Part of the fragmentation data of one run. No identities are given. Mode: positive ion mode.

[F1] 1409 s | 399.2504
198.951 291
200.018 124
299.143 466
300.082 999
382.089 170
383.024 288

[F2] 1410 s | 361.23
219.062 103
233.205 132
234.195 135
249.073 999
297.291 79
316.199 104
325.214 193
332.125 91
343.059 710
344.136 267

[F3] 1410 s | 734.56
493.089 335
532.751 421
655.182 366
656.455 485
672.269 377
675.017 395
690.598 672
698.605 458
716.270 908
716.990 999

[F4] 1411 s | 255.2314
200.108 999
220.243 55
238.094 290
239.085 47

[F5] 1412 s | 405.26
277.127 85
293.144 984
294.048 208
305.213 139
346.988 91
359.306 88
360.162 84
369.135 205
387.052 999
388.291 104

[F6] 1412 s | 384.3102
227.128 242
257.160 116
272.012 503
301.206 117
320.310 141
321.964 115
326.183 220
357.101 201
366.174 999
367.101 181

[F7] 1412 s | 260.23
156.159 235
199.977 509
204.122 188
214.053 214
217.241 207
218.059 410
232.031 203
232.966 288
242.056 999
243.119 292

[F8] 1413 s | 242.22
192.064 352
209.163 55
210.157 999
224.134 142
225.110 58

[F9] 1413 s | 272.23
236.064 317
254.022 999

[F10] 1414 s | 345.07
163.124 114
175.038 106
189.145 119
217.129 999
218.105 432
288.915 77
299.161 129
300.115 74
326.154 177
327.035 538

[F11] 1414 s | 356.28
227.018 999
296.368 58
300.005 45
314.131 116
320.309 56
328.330 61
338.261 288
338.964 509

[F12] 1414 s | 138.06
82.071 114
84.065 51
96.033 999
97.010 309
107.971 65
110.129 185
119.991 226
120.908 100

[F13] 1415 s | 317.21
215.182 77
239.208 81
253.084 99
257.159 219
271.111 260
275.186 147
281.170 108
289.222 91
299.109 999
300.084 57

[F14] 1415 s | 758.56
591.270 435
631.186 462
659.307 532
672.219 608
695.555 555
696.396 329
700.495 329
701.416 310
740.170 999
748.992 410

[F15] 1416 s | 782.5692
500.239 359
592.465 327
643.234 295
654.385 181
708.805 295
736.376 470
747.020 184
752.953 194
763.947 999
764.586 380

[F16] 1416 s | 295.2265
206.873 63
235.215 75
249.069 83
250.092 49
259.109 84
263.118 73
267.121 98
277.019 999
278.154 159
280.137 49

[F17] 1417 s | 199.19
70.003 170
82.003 127
83.929 254
98.104 306
121.956 141
156.892 206
171.128 304
181.058 999
182.077 176
184.062 207

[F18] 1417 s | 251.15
162.957 145
177.072 109
179.132 106
181.079 77
190.963 853
200.109 246
205.088 745
207.125 84
223.130 99
233.091 999

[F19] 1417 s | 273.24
135.028 364
171.125 225
174.962 157
213.036 97
227.263 97
229.225 158
231.083 98
237.087 112
245.079 173
255.099 999

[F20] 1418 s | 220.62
162.103 199
164.121 166
177.159 183
178.094 344
179.047 294
192.069 179
193.065 264
202.068 999
203.030 943
204.114 255

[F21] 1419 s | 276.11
201.852 146
203.178 160
220.215 106
230.111 129
234.197 219
240.207 108
244.122 113
248.188 155
258.083 999
259.127 115

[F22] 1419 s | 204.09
125.980 752
137.959 154
161.992 58
163.012 47
167.969 419
186.051 999
187.107 57
189.219 116

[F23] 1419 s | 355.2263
239.127 211
253.181 145
271.127 341
281.195 865
295.260 112
299.087 999
313.202 191
314.081 83
323.308 47
337.176 487

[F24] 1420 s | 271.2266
157.041 48
183.080 48
197.051 50
217.093 196
235.093 999
253.068 872

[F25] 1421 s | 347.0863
147.032 166
177.156 48
191.098 78
201.099 210
202.171 64
219.153 999
220.142 79
328.143 69
329.134 271

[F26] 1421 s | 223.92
162.974 999
164.075 188
165.071 198
176.981 380
178.177 100
181.033 125
181.970 101
183.032 317
205.073 790
206.012 523

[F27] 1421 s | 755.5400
550.800 73
572.065 52
572.588 96
610.706 51
695.212 129
696.265 999
711.307 59
720.076 93
737.185 325
737.906 89

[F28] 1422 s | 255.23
170.992 82
180.991 70
185.050 60
199.049 107
211.154 50
213.055 105
219.117 233
227.095 53
237.142 999
240.242 77

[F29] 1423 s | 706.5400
369.036 271
557.335 259
642.169 417
644.167 488
650.564 283
661.145 361
688.209 999
689.071 595
690.443 295
697.583 307

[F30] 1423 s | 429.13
184.941 201
245.136 155
301.236 494
302.171 274
345.024 213
373.157 386
383.011 160
387.220 140
410.286 204
411.121 999

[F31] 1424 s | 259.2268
200.090 91
203.036 203
212.992 157
214.138 139
217.051 145
218.117 132
227.103 196
231.222 165
241.095 999
242.136 201

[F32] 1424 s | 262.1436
146.023 108
202.089 289
203.143 81
206.070 999
207.024 45
226.079 49
244.024 76
247.041 678

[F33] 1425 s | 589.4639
219.251 112
293.112 218
313.145 173
331.112 63
459.290 125
477.039 193
515.230 224
545.200 999
547.531 147
571.237 626

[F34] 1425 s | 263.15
145.919 135
160.114 62
202.049 306
203.057 342
206.029 999
206.990 587
245.132 276
246.047 86
247.163 608
248.093 556

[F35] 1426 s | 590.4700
293.070 205
294.292 107
314.101 150
460.410 108
516.006 172
545.347 196
546.266 999
548.383 136
572.250 616
573.193 153

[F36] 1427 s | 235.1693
165.002 47
167.047 80
179.030 999
217.069 165

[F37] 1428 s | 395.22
217.959 240
219.055 426
335.232 72
349.083 163
350.175 77
351.207 73
359.353 134
367.068 97
367.885 77
377.046 999

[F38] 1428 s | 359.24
251.292 90
299.289 113
313.196 115
314.326 101
316.317 158
317.237 70
329.049 98
331.203 92
341.153 999
342.083 225

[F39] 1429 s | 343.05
163.028 67
215.166 999
216.051 91
240.207 78
283.091 103
297.134 101
299.223 67
315.241 66
324.110 319
325.089 396

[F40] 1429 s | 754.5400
571.301 228
695.285 999
711.315 60
718.366 41
736.377 122
737.113 40
737.614 43

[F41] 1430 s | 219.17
120.954 78
135.058 108
144.964 84
159.171 92
163.184 488
176.993 185
191.033 138
201.039 295
201.976 133
203.073 999

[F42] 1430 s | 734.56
409.197 320
413.056 418
629.308 324
670.286 278
687.751 298
689.068 456
698.177 348
716.069 999
716.570 536
724.781 273

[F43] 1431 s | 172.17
88.929 40
89.881 58
112.953 42
115.977 397
130.045 999
154.063 78

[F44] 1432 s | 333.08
221.216 68
273.127 178
275.270 102
279.253 67
287.166 285
290.173 84
297.187 103
305.294 122
314.236 199
315.111 999

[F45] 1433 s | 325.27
223.032 59
250.235 64
265.219 51
268.135 270
269.060 999
283.093 51
289.099 120
307.183 746
308.095 118
311.147 49

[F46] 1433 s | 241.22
170.904 59
185.103 70
191.203 355
195.039 56
199.062 80
205.178 54
209.167 999
213.086 119
223.058 628
224.169 75

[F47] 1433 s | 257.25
197.128 66
211.126 99
215.176 193
221.280 71
225.057 75
229.053 170
229.977 79
239.063 999
240.053 207
243.042 71

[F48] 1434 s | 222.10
87.995 141
130.050 104
148.027 591
162.087 104
163.124 116
176.044 117
178.049 131
193.039 245
204.035 999
205.052 107

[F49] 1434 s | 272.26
89.965 80
213.238 86
226.147 178
229.247 58
230.110 160
236.251 380
240.253 81
244.037 165
254.061 999
255.210 727

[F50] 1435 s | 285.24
227.201 72
228.933 97
239.142 153
242.299 70
243.108 127
249.133 132
253.149 83
257.191 178
267.083 999
268.134 142

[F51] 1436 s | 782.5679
622.214 406
630.287 323
643.811 692
702.367 361
720.488 334
721.525 478
738.328 999
746.585 593
764.401 602
764.912 471

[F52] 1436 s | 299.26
201.162 56
239.248 78
240.179 55
253.196 142
257.140 65
263.133 138
267.185 296
269.155 122
281.075 999
282.043 194

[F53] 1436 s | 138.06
68.924 58
82.013 78
93.866 54
94.869 89
95.894 999
96.907 556
110.036 396
111.108 144
119.861 164
120.971 120

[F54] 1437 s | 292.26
219.147 999
250.063 48
260.206 55
264.019 50
274.075 391
275.061 122

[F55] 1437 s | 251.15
163.013 86
167.062 121
177.097 78
179.062 165
191.057 447
195.104 199
200.078 162
205.070 467
222.967 999
233.116 561

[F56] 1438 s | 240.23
93.053 45
110.966 568
130.091 999
198.109 55
221.999 269

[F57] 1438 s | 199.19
80.904 129
83.029 264
96.965 139
98.064 119
100.000 129
108.054 164
111.128 112
157.048 247
181.150 999
184.136 188

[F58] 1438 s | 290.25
95.025 137
121.002 305
135.020 381
175.091 261
177.023 999
244.092 90
248.151 100
262.066 108
272.050 598
273.012 203

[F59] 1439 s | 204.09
125.997 608
138.033 95
144.047 45
163.040 44
167.970 453
176.060 81
186.045 999
187.009 63
189.112 132

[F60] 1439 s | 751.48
465.197 79
506.967 50
551.382 999
591.579 43
635.637 43
663.370 108
664.616 79
707.270 59
733.102 353
734.223 44

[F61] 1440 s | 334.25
272.241 69
280.210 999
288.045 102
296.320 75
298.227 89
302.209 122
306.207 115
316.082 774
317.097 121
318.113 78

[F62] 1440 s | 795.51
475.115 155
595.399 999
674.893 173
677.231 581
715.654 180
727.411 155
738.635 205
749.323 142
777.226 830
777.904 187

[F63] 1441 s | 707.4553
441.436 9
457.049 11
481.259 13
507.250 147
579.264 8
599.269 10
661.387 12
688.728 10
689.399 16
707.450 999

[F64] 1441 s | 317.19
217.063 241
229.054 624
243.060 425
245.087 180
247.193 188
257.066 421
259.162 235
266.213 212
271.108 446
299.116 999

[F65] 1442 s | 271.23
169.060 41
197.150 60
217.076 138
225.073 53
229.057 52
235.122 628
243.197 68
253.048 999

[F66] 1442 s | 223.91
163.026 974
163.959 178
165.001 327
176.998 411
178.019 220
180.169 110
182.873 281
195.041 104
205.039 999
205.995 480

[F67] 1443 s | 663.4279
419.174 44
437.398 50
463.323 999
464.377 183
583.150 78
603.023 45
645.324 54

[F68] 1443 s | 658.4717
227.205 999
358.874 98
403.040 108
578.171 59
622.071 50
623.378 45
640.226 120
641.146 993
658.474 68

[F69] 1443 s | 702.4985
227.191 999
353.191 91
575.144 57
629.231 97
641.274 58
655.783 58
683.756 191
684.283 240
684.925 391
685.512 624

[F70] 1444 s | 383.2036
267.149 200
281.140 135
327.121 999
383.209 218

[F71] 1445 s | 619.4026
419.144 999
420.341 81
504.759 92
531.305 67
601.181 153

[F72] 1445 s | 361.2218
184.959 101
258.992 999
343.122 48

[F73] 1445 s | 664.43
265.967 46
375.156 65
463.213 999
464.292 431
552.624 43
576.502 42
603.468 47
627.966 54
646.024 117
647.239 74

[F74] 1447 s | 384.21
267.156 169
267.968 208
281.115 157
282.129 108
327.138 656
328.061 999
366.201 53

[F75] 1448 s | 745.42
383.157 718
384.218 999
385.130 807
698.576 46
726.841 66
727.843 62

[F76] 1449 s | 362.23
185.064 61
186.002 66
258.973 574
259.932 999
286.827 95
287.737 177
344.075 61

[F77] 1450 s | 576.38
375.189 999
376.314 239
487.410 86
558.420 142

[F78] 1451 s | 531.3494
287.037 45
305.155 85
331.202 999
332.281 130
513.176 79
514.071 47

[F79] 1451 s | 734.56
383.307 250
629.504 246
651.940 368
653.825 235
662.828 386
674.888 291
699.469 301
702.358 315
716.028 999
717.092 300

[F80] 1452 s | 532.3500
331.289 999
332.237 292
417.318 63
443.431 49
482.310 65
489.316 53
496.134 49
505.318 48
514.327 166
515.159 65

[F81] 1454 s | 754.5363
546.300 44
571.367 232
589.666 45
695.293 999
695.925 59
745.314 48

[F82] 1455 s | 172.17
89.022 104
89.911 94
115.897 314
130.053 999
130.963 46
154.074 225
155.017 41

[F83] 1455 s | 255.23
80.897 104
94.955 88
163.124 87
185.050 82
209.005 110
213.122 101
219.161 200
227.044 188
237.119 999
240.178 96

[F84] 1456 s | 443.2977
243.153 260
297.285 124
315.140 156
355.244 161
383.309 177
398.378 105
407.175 156
424.250 109
425.229 999
426.282 195

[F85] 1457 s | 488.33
287.211 740
288.142 196
333.367 114
361.149 380
429.023 428
445.176 140
452.084 143
470.055 999
470.767 210
471.282 522

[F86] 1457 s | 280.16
148.981 228
149.994 200
202.121 66
204.884 306
205.831 999
234.205 98
238.139 76
252.042 77
262.133 481
263.207 90

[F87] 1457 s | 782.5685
327.171 145
385.142 236
620.100 222
674.503 372
739.390 217
741.750 186
746.503 917
747.016 167
764.048 999
765.192 218

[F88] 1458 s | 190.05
134.047 71
144.097 45
147.013 49
147.922 95
148.947 999
172.069 141
173.139 82

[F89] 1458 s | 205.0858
126.957 82
148.981 999
160.069 42
163.100 109
169.060 52
177.053 159
186.943 350
188.141 107

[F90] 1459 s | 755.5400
572.268 123
683.375 56
695.088 70
696.334 999
736.696 65
737.264 255

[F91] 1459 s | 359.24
298.940 70
301.114 79
309.217 234
313.061 59
314.104 55
315.175 75
323.094 108
331.181 77
341.168 999
342.293 115

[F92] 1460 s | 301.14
241.290 141
255.153 135
257.057 114
258.063 96
259.181 146
265.204 147
273.273 135
282.261 196
283.145 999
284.249 90

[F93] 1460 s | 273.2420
213.107 52
214.075 66
215.100 61
227.038 135
229.035 55
231.107 110
241.059 53
245.226 99
255.126 999
256.031 101

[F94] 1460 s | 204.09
125.988 605
138.117 87
144.026 59
158.046 44
162.033 56
167.922 368
175.976 70
185.949 999
189.162 81
204.091 448

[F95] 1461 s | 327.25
245.209 58
267.209 79
269.010 71
281.231 89
283.007 87
285.213 78
295.080 110
299.224 145
309.140 999
310.262 154

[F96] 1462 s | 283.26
185.203 73
199.222 67
213.079 77
227.177 53
237.104 51
241.038 61
247.117 224
265.189 999
266.038 86

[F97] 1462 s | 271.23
193.082 62
197.086 47
201.097 59
211.207 56
215.179 45
228.127 51
235.212 537
243.097 157
253.048 999
254.018 148

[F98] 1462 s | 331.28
295.119 66
313.068 999
314.203 61

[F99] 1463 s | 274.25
214.104 92
215.228 148
227.982 119
228.965 87
230.000 117
231.123 112
232.073 208
246.049 323
256.082 999
257.116 182

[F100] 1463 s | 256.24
190.995 122
192.196 598
209.141 327
210.129 999
212.112 50
214.115 74
220.279 47
228.127 99
238.121 274
239.106 107

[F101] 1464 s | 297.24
183.068 111
251.170 63
261.205 75
279.080 999
280.165 51

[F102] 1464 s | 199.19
82.931 251
83.940 189
97.052 209
108.011 205
122.002 211
129.072 185
156.946 331
171.040 225
181.087 999
182.119 150

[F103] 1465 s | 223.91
163.004 999
164.008 133
164.969 287
177.012 382
177.967 191
181.119 145
182.919 447
196.050 120
205.137 761
206.066 498

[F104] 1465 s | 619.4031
200.194 25
419.289 125
420.465 25
490.480 41
559.067 23
601.089 107
601.728 59
602.323 72
610.271 25
619.406 999

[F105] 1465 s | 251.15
163.126 182
177.129 154
179.014 179
191.039 709
192.134 110
200.166 369
205.130 999
223.115 109
233.103 862
234.192 95

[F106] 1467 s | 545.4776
233.961 166
255.222 348
487.205 300
498.969 156
501.245 420
502.098 156
503.408 169
509.024 446
527.123 999
528.323 428

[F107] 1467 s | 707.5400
507.442 899
531.350 496
545.537 377
546.646 347
619.346 369
662.630 460
671.104 411
688.758 551
689.523 999
690.143 725

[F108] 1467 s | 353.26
292.188 59
293.175 125
307.160 157
309.290 141
311.080 76
317.211 105
321.123 61
335.138 999
336.077 392
337.329 62

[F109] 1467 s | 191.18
94.894 163
107.028 122
108.928 193
120.986 383
135.071 999
149.106 472
150.010 101
163.048 99
172.905 110
174.075 86

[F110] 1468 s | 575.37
283.147 166
375.319 338
514.296 149
532.289 363
539.557 302
540.525 161
557.062 999
558.257 676
566.283 173
566.901 165

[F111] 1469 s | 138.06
69.012 126
92.871 57
94.914 108
96.940 999
110.082 186
110.998 114
120.005 223
121.129 235

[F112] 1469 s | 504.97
251.225 123
319.019 121
358.979 999
377.204 169
444.923 152
458.836 171
462.159 156
476.288 108
486.192 493
487.147 755

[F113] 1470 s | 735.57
386.187 114
439.134 143
611.224 287
621.888 126
649.738 203
660.923 127
673.271 153
691.550 115
716.996 999
717.752 389

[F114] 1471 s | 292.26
219.166 999
231.187 43
232.170 50
233.158 48
248.144 44
250.189 55
264.113 54
274.077 308
275.023 91

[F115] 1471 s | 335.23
275.137 81
281.121 86
289.032 191
290.962 112
293.188 63
299.193 66
307.003 53
317.081 999
318.075 140
320.125 62

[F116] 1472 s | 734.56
467.833 744
501.478 361
652.719 999
666.349 365
688.088 374
690.385 381
691.302 377
699.270 524
705.498 336
716.424 771

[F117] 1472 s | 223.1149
148.992 92
163.049 912
164.141 88
168.001 70
172.130 85
177.030 552
177.912 77
195.108 108
204.071 85
205.021 999

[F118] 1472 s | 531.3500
331.161 526
332.267 214
403.166 207
440.194 246
450.261 190
487.086 250
489.282 176
496.534 217
513.139 999
514.051 185

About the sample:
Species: Ircinia campana
Acquired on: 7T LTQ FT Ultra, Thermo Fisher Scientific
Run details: method: reverse phase LC, positive ESI, FT-ICR; setting: near-shore hard bottom reef; material: seawater dissolved organic matter extract; treatment: exhalent seawater
Data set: MetaboLights MTBLS281 - GNPS Sponge exhalent seawater contains a unique chemical profile of dissolved organic matter
